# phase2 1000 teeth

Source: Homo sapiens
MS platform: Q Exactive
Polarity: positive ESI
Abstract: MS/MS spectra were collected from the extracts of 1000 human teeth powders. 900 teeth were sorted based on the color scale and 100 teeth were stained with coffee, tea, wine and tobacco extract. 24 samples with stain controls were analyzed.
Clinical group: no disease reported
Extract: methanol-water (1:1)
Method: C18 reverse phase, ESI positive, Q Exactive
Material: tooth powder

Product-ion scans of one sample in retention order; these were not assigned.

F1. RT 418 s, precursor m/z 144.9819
m/z (Th)	Int.
100.112	37
103.955	12
121.966	100
144.982	8

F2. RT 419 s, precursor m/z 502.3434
m/z (Th)	Int.
289.098	5
345.162	24
401.224	100
457.286	52

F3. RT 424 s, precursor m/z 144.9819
m/z (Th)	Int.
100.112	35
103.955	13
121.966	100
144.982	7

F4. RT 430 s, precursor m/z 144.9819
m/z (Th)	Int.
100.112	26
103.955	13
121.966	100
144.982	7

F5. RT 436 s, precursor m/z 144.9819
m/z (Th)	Int.
100.112	26
103.955	13
121.966	100
144.982	8

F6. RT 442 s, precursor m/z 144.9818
m/z (Th)	Int.
100.112	23
103.955	13
121.966	100
144.982	8

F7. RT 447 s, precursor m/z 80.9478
m/z (Th)	Int.
77.519	4
80.948	100

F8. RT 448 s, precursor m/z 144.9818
m/z (Th)	Int.
100.112	18
103.955	13
121.966	100
144.982	8

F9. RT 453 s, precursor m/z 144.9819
m/z (Th)	Int.
100.112	15
103.955	12
121.966	100
144.982	8

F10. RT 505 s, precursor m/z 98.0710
m/z (Th)	Int.
81.045	35
98.071	100

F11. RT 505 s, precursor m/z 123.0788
m/z (Th)	Int.
82.053	100
123.080	54

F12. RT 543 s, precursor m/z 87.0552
m/z (Th)	Int.
85.215	5
87.055	100

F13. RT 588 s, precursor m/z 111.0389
m/z (Th)	Int.
79.018	5
87.004	46
88.004	100
90.948	5
96.009	4
97.009	46
99.013	6

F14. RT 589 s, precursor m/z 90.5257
m/z (Th)	Int.
79.018	100
87.004	8
88.004	29
88.023	51

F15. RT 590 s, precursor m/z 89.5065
m/z (Th)	Int.
77.999	7
87.004	100

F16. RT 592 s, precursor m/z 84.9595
m/z (Th)	Int.
84.911	2
84.960	100
85.040	13
85.048	5
85.076	16

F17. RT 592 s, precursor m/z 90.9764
m/z (Th)	Int.
79.018	100
88.004	19
88.023	60

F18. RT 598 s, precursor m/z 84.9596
m/z (Th)	Int.
81.933	1
84.960	100
